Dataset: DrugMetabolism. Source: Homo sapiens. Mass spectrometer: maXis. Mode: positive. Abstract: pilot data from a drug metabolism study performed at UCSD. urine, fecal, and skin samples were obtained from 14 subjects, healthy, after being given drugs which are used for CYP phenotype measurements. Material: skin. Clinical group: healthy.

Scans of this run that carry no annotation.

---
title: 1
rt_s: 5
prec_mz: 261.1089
moz: [89.054, 164.975, 183.128, 202.013, 204.983, 211.982, 213.965, 221.912, 261.108]
relInt: [52, 39, 42, 56, 35, 77, 87, 46, 1000]

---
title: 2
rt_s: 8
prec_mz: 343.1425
moz: [105.030, 163.073, 164.078, 214.929, 221.112, 235.089, 244.941, 269.940, 273.066, 274.916, 283.027, 301.092, 307.239, 340.968, 341.082, 341.234]
relInt: [314, 1000, 155, 48, 52, 57, 40, 62, 76, 55, 69, 55, 38, 57, 43, 38]

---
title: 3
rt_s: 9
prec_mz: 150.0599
moz: [81.032, 105.004, 105.031, 128.987, 150.057]
relInt: [316, 203, 880, 225, 1000]

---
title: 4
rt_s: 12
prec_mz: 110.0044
moz: [82.008, 83.012, 86.988, 87.989, 96.985, 97.044, 98.006, 100.019, 101.019, 104.998, 105.996, 110.004]
relInt: [639, 29, 622, 79, 177, 45, 90, 1000, 110, 587, 54, 443]

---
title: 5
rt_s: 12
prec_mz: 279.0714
moz: [149.053, 198.939, 207.050, 214.906, 216.949, 222.109, 225.058, 232.929, 234.961, 235.962, 236.947, 240.028, 241.987, 252.970, 257.975, 269.083, 270.087, 279.071]
relInt: [77, 130, 124, 75, 555, 62, 91, 93, 1000, 133, 73, 62, 69, 126, 93, 102, 115, 575]

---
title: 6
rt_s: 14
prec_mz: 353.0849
moz: [97.023, 145.049, 173.036, 173.079, 176.037, 183.049, 191.038, 203.051, 218.046, 219.020, 220.031, 233.049, 255.064, 262.979, 264.076, 272.062, 273.072, 281.070]
relInt: [90, 88, 217, 85, 85, 85, 87, 1000, 104, 104, 117, 87, 83, 83, 296, 461, 87, 181]

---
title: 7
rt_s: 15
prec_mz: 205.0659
moz: [97.021, 115.032, 119.018, 127.035, 130.043, 130.998, 142.046, 145.047, 159.075, 162.015, 163.967, 185.036, 185.970, 188.058, 188.092, 192.056, 203.050, 205.067]
relInt: [43, 38, 39, 45, 125, 43, 34, 104, 38, 35, 33, 35, 45, 34, 35, 39, 398, 1000]

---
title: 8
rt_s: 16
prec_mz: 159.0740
moz: [85.021, 108.078, 113.067, 114.049, 115.083, 116.066, 122.019, 127.031, 128.018, 133.051, 137.018, 141.059, 142.032, 143.051, 147.018, 148.036, 155.969, 159.073]
relInt: [32, 34, 639, 131, 218, 42, 37, 34, 38, 40, 44, 35, 37, 38, 64, 42, 33, 1000]

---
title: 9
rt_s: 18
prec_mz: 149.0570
moz: [84.041, 85.040, 102.050, 105.010, 105.030, 128.010, 130.046, 130.095, 131.054, 140.039, 149.057]
relInt: [211, 19, 159, 23, 157, 27, 152, 23, 43, 27, 1000]

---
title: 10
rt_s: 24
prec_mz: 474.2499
moz: [86.089, 105.029, 122.023, 132.099, 133.105, 136.056, 163.074, 182.090, 197.126, 204.048, 242.144, 257.072, 289.057, 331.010, 337.107, 338.105, 343.155, 440.213]
relInt: [115, 45, 36, 1000, 52, 71, 212, 37, 35, 37, 46, 35, 46, 38, 52, 75, 36, 40]

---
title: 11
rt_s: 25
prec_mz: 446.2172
moz: [86.091, 87.095, 132.098, 133.102, 149.057, 231.969, 233.113, 234.082, 237.006, 255.086, 273.028, 295.185, 311.147, 315.124, 317.080, 337.109, 349.003, 397.342]
relInt: [125, 13, 1000, 78, 125, 11, 14, 23, 12, 14, 13, 14, 11, 11, 12, 17, 11, 11]

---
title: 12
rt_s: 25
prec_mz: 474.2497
moz: [86.092, 113.065, 132.099, 136.061, 163.073, 168.063, 182.084, 192.057, 227.084, 233.078, 261.103, 263.006, 265.027, 268.106, 275.049, 332.887, 376.064, 386.042]
relInt: [68, 45, 1000, 43, 342, 43, 66, 54, 80, 126, 101, 54, 72, 74, 45, 49, 47, 58]

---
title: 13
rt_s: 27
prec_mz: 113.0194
moz: [95.044, 100.939, 106.998, 113.018]
relInt: [53, 48, 73, 1000]

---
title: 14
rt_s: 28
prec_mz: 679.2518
moz: [99.036, 145.046, 155.066, 219.054, 306.939, 336.987, 337.104, 365.064, 365.137, 366.140, 375.038, 406.033, 461.535, 476.040, 478.930, 492.081, 601.993, 667.791]
relInt: [78, 69, 72, 93, 72, 117, 790, 81, 1000, 514, 102, 75, 93, 108, 75, 69, 81, 78]

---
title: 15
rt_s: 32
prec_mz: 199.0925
moz: [85.054, 89.046, 91.047, 109.061, 113.020, 127.034, 128.031, 134.062, 143.031, 145.092, 154.995, 176.998, 177.954, 182.017, 191.027, 192.987, 193.013, 199.092]
relInt: [71, 89, 76, 58, 50, 53, 63, 58, 50, 66, 55, 76, 111, 63, 68, 55, 103, 1000]

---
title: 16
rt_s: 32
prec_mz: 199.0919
moz: [81.064, 87.038, 95.047, 97.053, 116.034, 123.041, 139.036, 141.940, 146.973, 152.039, 153.047, 173.009, 176.976, 177.029, 178.076, 190.970, 191.023, 199.092]
relInt: [66, 72, 88, 75, 119, 75, 69, 75, 50, 91, 100, 103, 69, 56, 100, 59, 116, 1000]

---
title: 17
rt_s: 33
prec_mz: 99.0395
moz: [98.981, 99.039]
relInt: [368, 1000]

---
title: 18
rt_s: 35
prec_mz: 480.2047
moz: [99.038, 120.076, 145.050, 149.055, 153.014, 166.086, 167.089, 249.040, 250.050, 258.047, 283.082, 291.022, 336.896, 337.100, 359.077, 393.148, 396.111, 405.972]
relInt: [52, 253, 47, 45, 39, 1000, 77, 45, 54, 49, 40, 49, 44, 218, 44, 49, 50, 49]

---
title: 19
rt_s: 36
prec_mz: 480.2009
moz: [120.077, 149.058, 151.065, 166.085, 167.083, 211.083, 221.067, 232.060, 254.020, 255.092, 256.985, 262.882, 337.080, 337.107, 359.071, 382.044, 436.031, 452.104]
relInt: [201, 120, 45, 1000, 45, 45, 60, 56, 56, 64, 49, 62, 92, 62, 56, 45, 45, 45]

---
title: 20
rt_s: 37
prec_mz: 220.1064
moz: [82.058, 83.054, 94.060, 95.028, 95.051, 111.052, 127.029, 137.028, 154.925, 154.963, 175.080, 176.117, 177.113, 189.037, 194.974, 209.054, 215.024, 220.107]
relInt: [104, 30, 24, 32, 120, 43, 42, 38, 27, 30, 35, 1000, 130, 45, 31, 31, 36, 193]

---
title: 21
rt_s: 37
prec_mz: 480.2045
moz: [120.078, 136.077, 149.060, 150.060, 166.051, 166.084, 191.064, 205.052, 216.994, 225.077, 269.110, 269.131, 309.079, 314.017, 334.098, 337.107, 385.006, 419.040]
relInt: [508, 59, 75, 56, 75, 1000, 54, 54, 63, 107, 59, 48, 65, 56, 61, 56, 56, 59]

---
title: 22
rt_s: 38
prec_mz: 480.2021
moz: [120.077, 121.077, 146.089, 150.057, 166.084, 167.080, 205.046, 253.065, 287.072, 323.110, 337.106, 338.114, 345.043, 365.029, 396.074, 399.854, 435.403, 435.840]
relInt: [210, 36, 26, 27, 1000, 26, 31, 33, 32, 28, 201, 32, 31, 28, 29, 34, 31, 31]

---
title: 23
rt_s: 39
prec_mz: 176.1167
moz: [87.028, 111.074, 129.013, 141.080, 142.082, 146.992, 149.011, 157.083, 159.073, 165.062, 168.113, 176.117]
relInt: [70, 67, 64, 47, 50, 64, 108, 208, 61, 85, 58, 1000]

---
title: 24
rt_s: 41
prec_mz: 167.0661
moz: [93.063, 103.048, 107.047, 120.056, 120.077, 121.081, 121.140, 125.988, 126.008, 131.047, 134.974, 147.049, 149.060, 150.062, 151.040, 152.043, 161.015]
relInt: [18, 44, 36, 38, 1000, 179, 11, 12, 20, 65, 13, 17, 26, 12, 13, 24, 13]

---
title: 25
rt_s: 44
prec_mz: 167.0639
moz: [84.956, 102.960, 105.029, 115.962, 120.077, 125.027, 125.058, 125.981, 141.055, 143.982, 145.007, 149.061, 149.101, 153.041, 154.054, 161.994, 163.028, 167.064]
relInt: [94, 68, 63, 63, 445, 55, 58, 131, 58, 79, 73, 81, 55, 71, 68, 58, 139, 1000]

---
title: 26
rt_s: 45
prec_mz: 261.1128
moz: [123.077, 143.106, 153.043, 162.099, 173.032, 183.102, 193.005, 199.027, 200.115, 200.976, 206.071, 213.065, 242.103, 242.150, 243.127, 243.909, 244.883, 261.109]
relInt: [68, 109, 65, 55, 63, 63, 63, 79, 65, 57, 57, 63, 60, 57, 90, 79, 79, 1000]

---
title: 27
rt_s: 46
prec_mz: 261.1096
moz: [86.074, 105.023, 138.917, 152.928, 152.983, 165.043, 196.129, 198.060, 200.107, 213.973, 217.831, 225.149, 229.123, 242.143, 243.129, 243.892, 245.104, 261.108]
relInt: [43, 57, 43, 53, 48, 127, 48, 72, 55, 53, 45, 55, 50, 57, 48, 72, 55, 1000]

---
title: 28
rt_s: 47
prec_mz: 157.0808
moz: [83.043, 99.039, 118.021, 124.036, 126.952, 137.956, 139.046, 139.093, 141.047, 148.960, 150.989, 154.038, 157.081]
relInt: [90, 122, 99, 61, 76, 55, 64, 64, 93, 52, 81, 76, 1000]

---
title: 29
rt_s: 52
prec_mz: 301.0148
moz: [157.079, 165.015, 169.048, 181.039, 185.079, 186.088, 198.068, 204.066, 219.042, 221.057, 222.059, 223.060, 239.056, 282.079, 284.124, 291.072, 299.136, 301.014]
relInt: [75, 33, 84, 31, 55, 149, 30, 34, 28, 1000, 84, 108, 45, 30, 33, 28, 67, 172]

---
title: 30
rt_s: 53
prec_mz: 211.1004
moz: [105.030, 121.087, 129.071, 133.093, 145.950, 149.059, 150.055, 151.039, 151.095, 193.155, 203.056, 211.100]
relInt: [324, 62, 57, 62, 59, 1000, 57, 82, 59, 54, 54, 136]

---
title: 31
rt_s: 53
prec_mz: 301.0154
moz: [117.049, 157.081, 162.065, 185.080, 186.086, 187.100, 204.028, 205.031, 214.090, 220.019, 221.059, 221.096, 222.062, 223.018, 223.055, 239.973, 286.887, 301.013]
relInt: [31, 121, 36, 107, 295, 35, 62, 52, 39, 33, 1000, 45, 181, 40, 326, 36, 32, 241]

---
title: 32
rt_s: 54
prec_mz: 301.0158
moz: [135.046, 136.924, 155.083, 157.083, 167.061, 185.078, 186.087, 202.102, 204.031, 220.978, 221.058, 222.066, 223.057, 266.103, 299.082, 299.111, 299.137, 301.018]
relInt: [32, 32, 33, 47, 40, 33, 164, 36, 51, 32, 1000, 105, 188, 31, 48, 49, 42, 123]

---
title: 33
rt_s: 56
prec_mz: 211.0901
moz: [105.029, 111.079, 135.077, 147.113, 148.977, 149.056, 150.042, 150.062, 150.971, 171.020, 181.038, 181.084, 181.953, 182.046, 186.982, 189.044, 205.034, 211.090]
relInt: [233, 56, 43, 63, 69, 1000, 49, 110, 54, 43, 47, 69, 47, 60, 47, 49, 105, 501]

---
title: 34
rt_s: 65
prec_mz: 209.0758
moz: [105.029, 149.057, 162.010, 167.159, 177.063, 186.042, 188.074, 189.087, 191.181, 193.126, 196.067, 209.075]
relInt: [226, 828, 47, 67, 72, 83, 47, 65, 65, 51, 49, 1000]

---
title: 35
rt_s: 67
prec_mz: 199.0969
moz: [105.030, 106.983, 123.042, 135.039, 135.129, 149.019, 152.950, 153.089, 155.071, 175.001, 175.190, 181.088, 184.123, 192.026]
relInt: [490, 388, 469, 326, 653, 857, 388, 449, 449, 326, 612, 1000, 612, 428]

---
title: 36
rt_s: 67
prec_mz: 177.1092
moz: [95.079, 97.060, 113.063, 113.088, 123.069, 130.996, 135.944, 139.029, 141.087, 144.031, 148.114, 150.013, 177.110]
relInt: [62, 298, 77, 50, 60, 92, 67, 82, 1000, 82, 94, 65, 47]

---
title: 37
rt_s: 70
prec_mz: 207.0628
moz: [105.030, 131.087, 137.057, 163.006, 166.037, 178.970, 184.964, 189.091, 195.037, 202.033, 207.060]
relInt: [167, 61, 82, 55, 113, 99, 75, 106, 96, 109, 1000]

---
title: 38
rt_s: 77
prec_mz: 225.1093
moz: [125.096, 146.021, 146.084, 157.990, 159.998, 165.055, 172.054, 174.055, 179.070, 180.036, 197.043, 199.933, 207.141, 209.139, 212.028, 214.924, 218.947, 225.109]
relInt: [77, 62, 47, 47, 74, 67, 79, 67, 57, 79, 81, 54, 104, 49, 57, 79, 49, 1000]

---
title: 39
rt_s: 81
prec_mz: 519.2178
moz: [146.053, 148.059, 170.059, 188.070, 189.074, 204.803, 205.096, 206.095, 227.095, 313.082, 337.107, 338.110, 355.190, 387.132, 395.959, 427.112, 435.512, 460.831]
relInt: [83, 92, 170, 578, 175, 86, 1000, 124, 98, 78, 532, 86, 75, 72, 78, 69, 69, 75]

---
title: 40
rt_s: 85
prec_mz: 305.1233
moz: [110.022, 113.054, 136.071, 150.061, 165.041, 181.045, 207.007, 213.129, 217.074, 242.133, 263.081, 265.047, 269.104, 271.114, 283.023, 287.112, 288.147, 305.125]
relInt: [86, 97, 65, 91, 74, 118, 62, 97, 80, 150, 89, 97, 71, 74, 77, 192, 71, 1000]

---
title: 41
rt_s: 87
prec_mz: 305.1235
moz: [84.039, 123.033, 177.021, 181.049, 188.089, 215.071, 216.076, 242.093, 244.197, 245.094, 257.035, 267.027, 286.131, 287.113, 303.073, 303.102, 303.128, 305.124]
relInt: [68, 79, 82, 55, 82, 55, 60, 57, 55, 65, 60, 95, 68, 264, 65, 109, 65, 1000]

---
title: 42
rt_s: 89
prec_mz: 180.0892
moz: [110.072, 123.041, 127.003, 143.103, 145.057, 154.098, 155.969, 162.081, 171.084, 172.088, 175.979, 177.108, 180.089]
relInt: [49, 58, 33, 175, 39, 51, 70, 121, 1000, 64, 51, 74, 605]

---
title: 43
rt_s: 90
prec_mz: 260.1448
moz: [84.038, 132.095, 143.105, 153.802, 158.972, 171.085, 173.120, 180.089, 181.101, 183.101, 194.084, 197.094, 199.065, 200.067, 217.071, 237.057, 250.085, 251.073]
relInt: [56, 145, 330, 93, 87, 210, 66, 1000, 58, 118, 75, 54, 143, 62, 102, 58, 60, 64]

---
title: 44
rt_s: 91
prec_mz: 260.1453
moz: [84.038, 86.087, 130.047, 132.098, 143.104, 153.048, 162.080, 171.082, 172.946, 180.087, 192.072, 215.050, 225.014, 231.126, 235.090, 242.034, 243.031, 244.122]
relInt: [158, 183, 91, 353, 221, 82, 85, 325, 107, 1000, 88, 98, 91, 104, 88, 132, 101, 315]

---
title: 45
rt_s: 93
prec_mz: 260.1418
moz: [86.089, 87.039, 105.028, 118.940, 143.104, 171.082, 171.109, 178.083, 180.089, 188.055, 198.148, 217.068, 218.991, 235.083, 240.093, 241.026, 243.027, 244.119]
relInt: [384, 97, 101, 93, 299, 366, 82, 97, 1000, 97, 93, 142, 82, 119, 93, 86, 146, 123]

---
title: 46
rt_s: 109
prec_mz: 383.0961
moz: [141.087, 149.074, 181.084, 205.081, 209.063, 221.041, 223.092, 225.132, 226.104, 235.106, 269.011, 295.012, 302.999, 305.083, 314.874, 330.054, 381.140, 383.099]
relInt: [61, 66, 124, 82, 82, 232, 195, 145, 61, 61, 66, 63, 69, 69, 61, 63, 66, 1000]

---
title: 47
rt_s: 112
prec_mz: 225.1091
moz: [95.077, 111.081, 116.981, 140.002, 145.056, 149.060, 154.926, 163.047, 165.081, 177.955, 178.076, 195.019, 200.953, 207.100, 208.143, 209.116, 219.053, 225.108]
relInt: [56, 65, 45, 62, 47, 53, 42, 71, 67, 42, 129, 69, 56, 71, 65, 49, 45, 1000]

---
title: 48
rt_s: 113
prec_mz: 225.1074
moz: [107.083, 136.945, 146.961, 154.934, 156.072, 157.050, 168.109, 184.966, 189.017, 191.104, 195.060, 203.056, 204.054, 210.067, 213.953, 221.037, 223.073, 225.109]
relInt: [97, 58, 67, 109, 73, 73, 76, 52, 85, 61, 94, 55, 94, 58, 67, 106, 70, 1000]

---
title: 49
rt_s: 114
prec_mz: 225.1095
moz: [105.029, 111.077, 123.111, 137.061, 146.083, 148.054, 153.090, 160.036, 167.069, 171.976, 197.123, 197.917, 199.102, 203.056, 208.058, 214.085, 221.028, 225.106]
relInt: [82, 127, 100, 86, 120, 82, 82, 100, 76, 72, 124, 65, 117, 192, 120, 127, 134, 1000]

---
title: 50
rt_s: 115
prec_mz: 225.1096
moz: [79.046, 109.095, 111.073, 137.096, 147.080, 149.041, 155.974, 163.071, 167.103, 168.021, 184.969, 197.010, 197.118, 202.090, 207.063, 207.091, 209.126, 225.109]
relInt: [96, 55, 58, 58, 60, 82, 48, 96, 55, 87, 53, 50, 67, 72, 72, 79, 103, 1000]

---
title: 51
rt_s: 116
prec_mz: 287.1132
moz: [117.061, 125.055, 155.063, 160.104, 165.052, 171.057, 181.044, 200.004, 209.030, 213.038, 221.127, 221.994, 223.088, 243.066, 253.107, 281.032, 285.170, 287.113]
relInt: [56, 61, 53, 61, 61, 73, 71, 56, 76, 63, 63, 78, 66, 78, 58, 63, 63, 1000]

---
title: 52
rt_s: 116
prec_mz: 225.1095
moz: [93.012, 127.111, 133.101, 139.034, 149.061, 158.999, 160.069, 166.057, 167.072, 167.104, 179.151, 191.043, 197.007, 197.085, 203.064, 207.099, 208.097, 225.109]
relInt: [110, 70, 87, 80, 77, 97, 77, 80, 77, 74, 90, 74, 80, 87, 97, 94, 104, 1000]

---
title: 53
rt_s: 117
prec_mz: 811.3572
moz: [155.104, 183.115, 283.071, 413.197, 414.189, 448.938, 451.550, 506.462, 518.842, 536.259, 537.243, 602.200, 616.180, 644.012, 665.258, 678.917, 807.653, 811.362]
relInt: [61, 58, 56, 46, 73, 61, 50, 54, 46, 79, 83, 50, 50, 46, 48, 52, 54, 1000]

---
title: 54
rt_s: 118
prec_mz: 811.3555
moz: [267.109, 305.118, 337.111, 365.138, 446.066, 451.081, 518.233, 529.361, 537.260, 538.240, 543.165, 609.049, 631.456, 644.022, 665.286, 667.006, 768.880, 811.356]
relInt: [65, 68, 76, 112, 79, 79, 90, 87, 84, 63, 65, 65, 90, 68, 109, 65, 79, 1000]

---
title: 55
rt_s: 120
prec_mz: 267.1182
moz: [100.985, 128.070, 153.034, 211.061, 224.950, 237.019, 250.075, 255.052, 265.160, 267.121]
relInt: [74, 52, 52, 71, 68, 74, 94, 152, 100, 1000]

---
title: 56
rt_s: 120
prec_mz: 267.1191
moz: [130.076, 161.030, 176.936, 177.053, 190.056, 192.060, 207.042, 209.118, 210.080, 213.040, 222.093, 223.084, 224.066, 237.027, 245.034, 249.074, 263.039, 267.122]
relInt: [49, 41, 51, 56, 71, 46, 39, 49, 46, 41, 78, 56, 39, 46, 105, 80, 51, 1000]

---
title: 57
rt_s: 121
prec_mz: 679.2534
moz: [251.063, 337.108, 337.154, 338.106, 339.112, 365.092, 365.136, 366.141, 387.042, 417.127, 461.058, 463.085, 464.218, 490.497, 540.134, 571.290, 625.581, 642.594]
relInt: [65, 449, 60, 91, 58, 100, 1000, 244, 51, 67, 49, 51, 51, 56, 56, 56, 58, 56]

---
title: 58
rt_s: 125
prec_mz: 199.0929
moz: [99.043, 105.032, 121.063, 146.962, 150.049, 153.089, 155.103, 166.060, 168.108, 179.001, 179.090, 181.086, 183.102, 184.032, 197.077, 199.092]
relInt: [46, 34, 35, 44, 41, 43, 55, 41, 37, 51, 32, 303, 223, 57, 28, 1000]

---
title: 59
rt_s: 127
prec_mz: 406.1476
moz: [104.070, 115.072, 137.064, 139.035, 151.040, 167.061, 206.093, 221.077, 225.019, 245.084, 265.078, 303.086, 304.088, 308.121, 322.082, 358.121, 370.155, 406.143]
relInt: [107, 77, 96, 112, 181, 75, 107, 93, 93, 72, 77, 1000, 115, 112, 72, 75, 72, 77]

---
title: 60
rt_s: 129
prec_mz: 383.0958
moz: [107.045, 116.070, 120.077, 143.103, 180.072, 183.092, 191.072, 223.093, 224.092, 259.123, 267.059, 277.093, 302.048, 318.079, 319.098, 335.080, 381.147, 383.092]
relInt: [60, 83, 69, 54, 51, 73, 100, 318, 111, 69, 56, 51, 51, 60, 58, 69, 87, 1000]

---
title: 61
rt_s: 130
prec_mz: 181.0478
moz: [95.045, 97.059, 97.980, 106.062, 119.084, 123.076, 125.058, 135.104, 141.093, 147.027, 154.087, 157.972, 159.952, 160.209, 165.091, 170.960, 175.976, 181.047]
relInt: [46, 53, 66, 71, 43, 66, 221, 61, 81, 56, 71, 61, 61, 51, 61, 76, 46, 1000]

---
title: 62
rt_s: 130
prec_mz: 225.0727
moz: [127.110, 129.070, 137.095, 149.095, 151.031, 153.084, 161.131, 163.106, 165.089, 165.116, 167.107, 178.067, 179.104, 189.128, 207.140, 208.148, 223.091, 225.072]
relInt: [47, 47, 49, 134, 50, 42, 49, 59, 79, 40, 47, 42, 67, 42, 52, 108, 133, 1000]

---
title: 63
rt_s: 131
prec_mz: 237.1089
moz: [101.056, 105.024, 137.059, 155.067, 163.069, 173.094, 176.059, 177.985, 179.062, 180.061, 185.926, 200.135, 201.074, 201.112, 207.015, 218.121, 221.077, 237.108]
relInt: [53, 112, 98, 84, 126, 89, 95, 53, 64, 89, 56, 56, 78, 56, 61, 50, 67, 1000]

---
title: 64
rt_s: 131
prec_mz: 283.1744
moz: [89.054, 133.082, 134.083, 149.060, 151.088, 153.089, 177.108, 177.144, 195.010, 195.120, 203.073, 205.104, 209.053, 239.148, 255.073, 265.163, 267.153, 273.154]
relInt: [1000, 551, 89, 65, 48, 48, 239, 84, 52, 163, 88, 52, 58, 107, 69, 65, 79, 53]

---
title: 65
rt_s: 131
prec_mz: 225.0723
moz: [106.034, 121.063, 125.115, 141.052, 149.058, 149.088, 151.004, 167.067, 167.110, 171.116, 193.076, 196.076, 207.061, 207.139, 208.149, 209.038, 209.112, 225.071]
relInt: [71, 80, 74, 80, 111, 136, 108, 157, 105, 86, 74, 71, 151, 117, 77, 71, 123, 1000]

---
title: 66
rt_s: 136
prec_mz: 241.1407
moz: [99.042, 107.078, 142.048, 152.036, 152.071, 156.067, 166.119, 171.030, 197.045, 201.965, 205.096, 205.116, 207.137, 211.093, 217.013, 223.127, 231.054, 241.141]
relInt: [77, 107, 60, 70, 67, 58, 70, 58, 60, 77, 63, 63, 132, 116, 58, 60, 70, 1000]

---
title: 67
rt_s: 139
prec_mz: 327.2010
moz: [89.055, 90.059, 107.063, 133.083, 134.058, 177.109, 239.155, 247.126, 267.115, 267.135, 272.230, 278.078, 297.075, 300.151, 309.133, 325.134, 325.164, 325.207]
relInt: [720, 107, 100, 1000, 110, 463, 140, 103, 110, 100, 110, 113, 133, 123, 187, 260, 586, 147]

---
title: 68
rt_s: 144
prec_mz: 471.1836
moz: [193.049, 225.082, 234.067, 234.092, 243.086, 251.128, 261.102, 265.138, 267.117, 281.123, 283.119, 283.151, 298.072, 468.250, 469.137, 469.169, 469.205, 471.182]
relInt: [29, 29, 27, 33, 87, 55, 36, 40, 28, 34, 37, 333, 33, 42, 76, 86, 62, 1000]

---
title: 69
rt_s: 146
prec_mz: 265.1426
moz: [121.098, 138.069, 139.049, 159.071, 164.114, 167.059, 180.069, 191.074, 201.125, 205.058, 206.124, 208.058, 221.084, 222.075, 226.029, 229.124, 250.054, 265.139]
relInt: [64, 69, 64, 80, 66, 62, 60, 62, 97, 60, 64, 71, 64, 69, 64, 66, 66, 1000]

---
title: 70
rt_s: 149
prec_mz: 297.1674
moz: [99.045, 127.079, 149.092, 150.063, 165.125, 181.069, 183.101, 191.087, 239.118, 249.153, 265.121, 278.117, 279.117, 279.158, 281.175, 295.116, 295.144, 297.168]
relInt: [32, 33, 28, 33, 30, 30, 37, 29, 37, 30, 29, 34, 46, 56, 32, 74, 69, 1000]

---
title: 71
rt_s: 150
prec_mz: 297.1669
moz: [133.063, 133.098, 137.018, 162.091, 169.081, 179.106, 181.082, 201.085, 209.118, 225.082, 235.132, 263.125, 279.079, 279.118, 280.157, 295.111, 295.156, 297.167]
relInt: [66, 68, 82, 66, 76, 70, 74, 101, 99, 68, 76, 86, 68, 130, 103, 70, 261, 1000]

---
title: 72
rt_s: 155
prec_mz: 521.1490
moz: [126.124, 219.102, 239.111, 265.134, 267.158, 277.107, 279.120, 281.138, 289.171, 323.149, 337.103, 457.150, 458.151, 459.146, 460.148, 503.313, 519.200, 521.148]
relInt: [422, 59, 51, 68, 175, 116, 63, 103, 66, 61, 173, 1000, 193, 305, 80, 56, 61, 847]

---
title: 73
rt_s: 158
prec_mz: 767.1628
moz: [156.009, 167.106, 181.047, 249.114, 285.020, 286.023, 287.018, 288.014, 343.107, 367.208, 381.189, 423.227, 459.136, 481.222, 492.305, 505.135, 506.135, 536.319]
relInt: [227, 29, 62, 36, 1000, 128, 394, 36, 25, 29, 25, 25, 27, 25, 25, 61, 36, 26]

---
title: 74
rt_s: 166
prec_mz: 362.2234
moz: [87.037, 89.055, 102.064, 124.077, 125.089, 133.082, 149.060, 155.097, 163.071, 177.110, 199.124, 221.141, 262.129, 273.151, 338.688, 345.124, 347.178, 360.174]
relInt: [120, 706, 204, 140, 202, 1000, 147, 352, 110, 382, 120, 152, 107, 110, 110, 117, 147, 219]
